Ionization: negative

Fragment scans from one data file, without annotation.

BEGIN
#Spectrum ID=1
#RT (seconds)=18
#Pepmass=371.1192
59.0125 (100)
119.9032 (23)
133.1263 (23)
165.1305 (25)
237.1730 (27)
283.9720 (23)
END

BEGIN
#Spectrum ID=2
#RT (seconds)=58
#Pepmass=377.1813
51.8969 (64)
88.9425 (64)
195.1222 (69)
221.0928 (100)
292.7814 (80)
END

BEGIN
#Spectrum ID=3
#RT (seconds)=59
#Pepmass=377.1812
59.3262 (70)
104.4720 (77)
110.7051 (100)
139.1409 (94)
160.7183 (75)
177.7155 (75)
206.5231 (77)
221.1212 (75)
355.7746 (85)
END

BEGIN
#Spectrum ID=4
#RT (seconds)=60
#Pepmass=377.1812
55.2650 (100)
190.4289 (76)
220.7724 (84)
END

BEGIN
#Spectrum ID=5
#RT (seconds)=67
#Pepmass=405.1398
50.2655 (64)
74.4835 (56)
85.2970 (70)
85.6918 (63)
93.9954 (56)
95.2094 (54)
125.5241 (61)
136.1844 (70)
171.3729 (60)
220.7632 (100)
316.4525 (77)
320.4356 (63)
END

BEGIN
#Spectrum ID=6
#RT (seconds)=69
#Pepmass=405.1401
87.8730 (62)
178.0545 (62)
220.7693 (100)
247.8749 (65)
341.9974 (70)
END

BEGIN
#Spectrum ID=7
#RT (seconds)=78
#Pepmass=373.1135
167.0354 (33)
174.9547 (100)
177.2047 (23)
195.9464 (22)
220.7633 (30)
232.0009 (23)
288.9438 (24)
298.7092 (24)
334.9123 (23)
368.0606 (26)
END

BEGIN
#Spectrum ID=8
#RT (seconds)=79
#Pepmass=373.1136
51.9095 (19)
174.9551 (100)
220.7735 (45)
END

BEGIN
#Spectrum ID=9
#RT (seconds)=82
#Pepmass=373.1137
53.9723 (37)
174.9545 (100)
220.7453 (43)
220.7751 (85)
END

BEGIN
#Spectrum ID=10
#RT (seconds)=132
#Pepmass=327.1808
102.9474 (23)
105.1136 (11)
146.9380 (56)
215.1124 (100)
303.0555 (11)
304.2837 (17)
END

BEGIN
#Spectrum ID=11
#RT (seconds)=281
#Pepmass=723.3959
59.0126 (100)
215.1900 (56)
215.2156 (52)
304.2690 (16)
304.3035 (16)
311.8473 (13)
378.8377 (14)
440.8831 (13)
597.4700 (16)
END

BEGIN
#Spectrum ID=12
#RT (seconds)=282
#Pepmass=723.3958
59.0126 (34)
161.8082 (23)
163.8688 (21)
216.0594 (100)
216.0846 (40)
224.9479 (20)
304.2859 (25)
411.9298 (22)
615.7007 (25)
END

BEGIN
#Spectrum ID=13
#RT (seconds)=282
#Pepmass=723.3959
59.0125 (30)
151.1765 (13)
163.0561 (15)
207.9126 (13)
216.0650 (100)
304.2782 (19)
403.0725 (15)
END

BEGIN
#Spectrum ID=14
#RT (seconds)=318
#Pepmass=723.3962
59.0125 (100)
268.1179 (16)
334.7955 (15)
390.0640 (15)
END

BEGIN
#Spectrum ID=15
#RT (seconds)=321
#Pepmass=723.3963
59.0125 (100)
60.9167 (7)
216.0754 (45)
310.9155 (8)
311.9208 (9)
374.9175 (9)
577.3326 (7)
END

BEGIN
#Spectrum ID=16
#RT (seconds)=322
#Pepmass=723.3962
59.0125 (100)
62.0398 (8)
198.9986 (11)
273.7490 (10)
280.7208 (11)
554.0388 (11)
END

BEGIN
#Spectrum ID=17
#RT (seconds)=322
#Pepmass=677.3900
59.0125 (100)
210.0312 (4)
221.1470 (6)
337.0481 (4)
567.3828 (5)
577.3433 (8)
END

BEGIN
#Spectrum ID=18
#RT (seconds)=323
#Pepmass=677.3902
59.0125 (100)
221.1437 (7)
425.8808 (5)
END

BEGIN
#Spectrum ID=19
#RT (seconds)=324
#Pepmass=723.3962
52.9268 (6)
59.0125 (100)
248.1696 (7)
260.0610 (7)
403.2021 (7)
END

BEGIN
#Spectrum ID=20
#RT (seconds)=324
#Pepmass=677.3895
59.0125 (100)
71.0126 (3)
102.0751 (4)
469.4875 (3)
553.7427 (3)
577.3396 (12)
END

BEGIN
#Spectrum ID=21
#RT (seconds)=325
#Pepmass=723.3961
59.0125 (100)
191.0766 (5)
251.8705 (6)
445.1101 (6)
END

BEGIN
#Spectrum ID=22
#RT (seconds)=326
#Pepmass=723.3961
59.0125 (100)
297.8350 (4)
304.2997 (5)
468.7156 (4)
577.3354 (5)
END

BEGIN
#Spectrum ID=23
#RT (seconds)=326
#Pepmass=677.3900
59.0125 (100)
137.0591 (4)
216.0652 (19)
217.0749 (3)
309.6894 (3)
369.2486 (3)
383.8143 (3)
485.6869 (3)
577.3376 (11)
END

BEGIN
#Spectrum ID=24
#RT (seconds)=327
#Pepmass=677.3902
59.0125 (100)
140.0928 (4)
216.0537 (17)
216.0780 (12)
254.1859 (4)
270.2399 (4)
396.0485 (4)
438.9615 (4)
458.8382 (4)
END

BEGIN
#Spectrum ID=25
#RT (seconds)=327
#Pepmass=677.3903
59.0125 (100)
71.0125 (2)
85.0276 (3)
87.9928 (2)
216.0535 (8)
216.0779 (5)
304.2750 (3)
577.3359 (10)
617.3641 (3)
END

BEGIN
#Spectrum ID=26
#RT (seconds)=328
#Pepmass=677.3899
59.0125 (100)
121.0804 (3)
200.9310 (3)
216.0663 (16)
316.0950 (3)
END

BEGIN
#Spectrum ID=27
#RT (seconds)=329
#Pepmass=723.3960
59.0125 (100)
83.9115 (5)
272.2043 (5)
304.3060 (6)
END

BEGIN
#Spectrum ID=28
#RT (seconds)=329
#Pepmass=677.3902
59.0125 (100)
304.3019 (3)
330.7326 (3)
412.1924 (3)
433.0850 (3)
437.3353 (3)
END

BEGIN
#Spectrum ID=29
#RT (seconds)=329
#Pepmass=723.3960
59.0125 (100)
71.0125 (3)
304.3018 (3)
369.2471 (3)
577.3351 (10)
617.3712 (5)
717.5128 (3)
END

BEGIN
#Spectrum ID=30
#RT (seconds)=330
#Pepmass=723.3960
59.0125 (100)
71.0124 (6)
85.0283 (3)
304.2785 (3)
577.3391 (2)
END

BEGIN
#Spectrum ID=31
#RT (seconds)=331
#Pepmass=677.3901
57.0332 (3)
59.0125 (100)
71.0125 (5)
END

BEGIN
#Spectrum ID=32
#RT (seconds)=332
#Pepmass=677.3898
59.0125 (100)
71.0124 (4)
85.0280 (3)
137.0591 (3)
369.2426 (3)
577.3370 (10)
617.3687 (3)
END

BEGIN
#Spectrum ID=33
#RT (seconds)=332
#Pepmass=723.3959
59.0125 (100)
71.0125 (5)
129.0497 (2)
304.2974 (3)
577.3287 (4)
END

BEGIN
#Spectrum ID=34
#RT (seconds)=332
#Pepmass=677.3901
57.0333 (2)
59.0125 (100)
71.0122 (3)
85.0279 (3)
137.0602 (3)
END

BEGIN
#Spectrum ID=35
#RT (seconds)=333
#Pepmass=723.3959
59.0125 (100)
71.0125 (3)
190.8285 (3)
304.2816 (5)
384.8728 (3)
437.2994 (3)
577.3394 (7)
617.3741 (3)
END

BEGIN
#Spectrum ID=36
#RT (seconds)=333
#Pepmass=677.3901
59.0125 (100)
96.0095 (2)
137.0596 (3)
195.2511 (2)
201.2547 (3)
213.9580 (3)
304.2795 (3)
577.3369 (9)
END

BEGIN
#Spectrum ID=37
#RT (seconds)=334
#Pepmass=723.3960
59.0126 (100)
66.9986 (12)
193.1347 (12)
200.1723 (11)
201.2348 (11)
304.2902 (23)
321.2363 (12)
463.5031 (12)
609.1257 (13)
END

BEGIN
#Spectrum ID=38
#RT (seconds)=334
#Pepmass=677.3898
59.0126 (100)
145.0331 (6)
164.0539 (8)
216.0629 (49)
455.9406 (7)
END

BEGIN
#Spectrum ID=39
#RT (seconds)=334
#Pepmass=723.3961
59.0125 (100)
66.9133 (10)
242.8776 (10)
304.2846 (21)
577.3365 (15)
END

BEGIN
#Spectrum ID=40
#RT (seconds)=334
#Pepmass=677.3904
59.0125 (100)
108.0190 (6)
111.1234 (7)
216.0620 (46)
278.1537 (6)
304.2813 (11)
625.6896 (7)
END

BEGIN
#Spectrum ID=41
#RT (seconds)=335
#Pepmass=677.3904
59.0124 (100)
188.7702 (14)
198.9970 (19)
328.2682 (14)
381.1320 (14)
485.2824 (16)
675.4410 (16)
END

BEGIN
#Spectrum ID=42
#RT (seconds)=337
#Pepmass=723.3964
59.0124 (100)
61.9871 (18)
153.1229 (21)
304.2886 (20)
340.9000 (18)
530.8467 (18)
589.8995 (20)
END

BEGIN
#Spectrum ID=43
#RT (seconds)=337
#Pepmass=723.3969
59.0126 (100)
216.0593 (95)
249.7371 (16)
399.4296 (16)
END

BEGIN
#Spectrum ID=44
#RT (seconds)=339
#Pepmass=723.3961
59.0125 (100)
206.2007 (13)
221.1287 (18)
226.8881 (12)
255.9625 (13)
269.0219 (12)
342.0511 (13)
366.8401 (14)
END

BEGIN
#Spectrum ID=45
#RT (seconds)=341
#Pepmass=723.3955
59.0126 (100)
78.0773 (18)
89.0228 (17)
147.0230 (14)
216.0532 (81)
509.0341 (14)
END

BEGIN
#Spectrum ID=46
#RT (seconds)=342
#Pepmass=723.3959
55.0763 (9)
59.0125 (100)
71.0127 (14)
96.0034 (8)
159.0897 (7)
304.2854 (9)
606.6965 (10)
END

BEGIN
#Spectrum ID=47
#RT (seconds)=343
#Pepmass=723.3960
59.0125 (100)
71.0126 (31)
73.0288 (7)
78.0900 (6)
89.0229 (42)
113.0234 (8)
129.1033 (7)
148.1743 (6)
235.9811 (7)
464.1578 (8)
465.1388 (7)
END

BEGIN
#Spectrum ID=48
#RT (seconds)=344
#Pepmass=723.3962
59.0125 (100)
96.0420 (7)
142.9846 (7)
166.8833 (6)
373.0076 (7)
END

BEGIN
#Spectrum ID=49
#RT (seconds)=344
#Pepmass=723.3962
51.9095 (5)
59.0125 (100)
69.0819 (6)
71.0122 (12)
89.0228 (35)
143.9667 (5)
153.9764 (6)
326.3166 (7)
370.9723 (7)
401.2224 (8)
435.8680 (7)
529.9069 (6)
559.3273 (7)
565.6416 (8)
END

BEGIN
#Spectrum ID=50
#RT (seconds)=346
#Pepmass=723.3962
59.0125 (100)
123.9523 (59)
134.0894 (58)
499.3984 (64)
504.6027 (63)
632.1190 (69)
674.0685 (70)
END

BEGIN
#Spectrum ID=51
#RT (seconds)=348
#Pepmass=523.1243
54.2012 (4)
56.5638 (4)
56.9282 (4)
82.4060 (5)
94.7728 (4)
115.3685 (4)
215.0342 (100)
259.6239 (4)
276.1176 (4)
END

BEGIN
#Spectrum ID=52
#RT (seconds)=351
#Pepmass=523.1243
141.0766 (5)
206.1592 (5)
215.0342 (100)
439.8449 (5)
515.7991 (6)
END

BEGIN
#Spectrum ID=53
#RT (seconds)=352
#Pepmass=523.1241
65.0856 (5)
100.0865 (6)
215.0343 (100)
END

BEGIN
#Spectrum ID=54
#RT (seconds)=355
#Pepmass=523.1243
51.7371 (5)
59.1847 (6)
65.7716 (5)
79.6671 (5)
179.7363 (5)
193.6987 (5)
215.0343 (100)
221.1343 (7)
438.0165 (6)
END

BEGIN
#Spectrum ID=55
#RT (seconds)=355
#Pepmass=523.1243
54.9768 (6)
153.9543 (6)
214.7699 (5)
215.0343 (100)
304.2798 (7)
409.7022 (6)
END

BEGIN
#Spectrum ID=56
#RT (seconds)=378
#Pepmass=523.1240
52.0156 (6)
215.0338 (100)
220.8119 (6)
252.2006 (6)
280.0267 (7)
334.1101 (7)
END

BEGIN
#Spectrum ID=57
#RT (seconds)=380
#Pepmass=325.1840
58.9576 (4)
59.9986 (5)
67.9718 (5)
102.9474 (21)
116.9270 (5)
119.0475 (5)
180.1543 (5)
183.0114 (18)
184.0139 (24)
185.0060 (100)
212.2414 (5)
220.8062 (6)
END
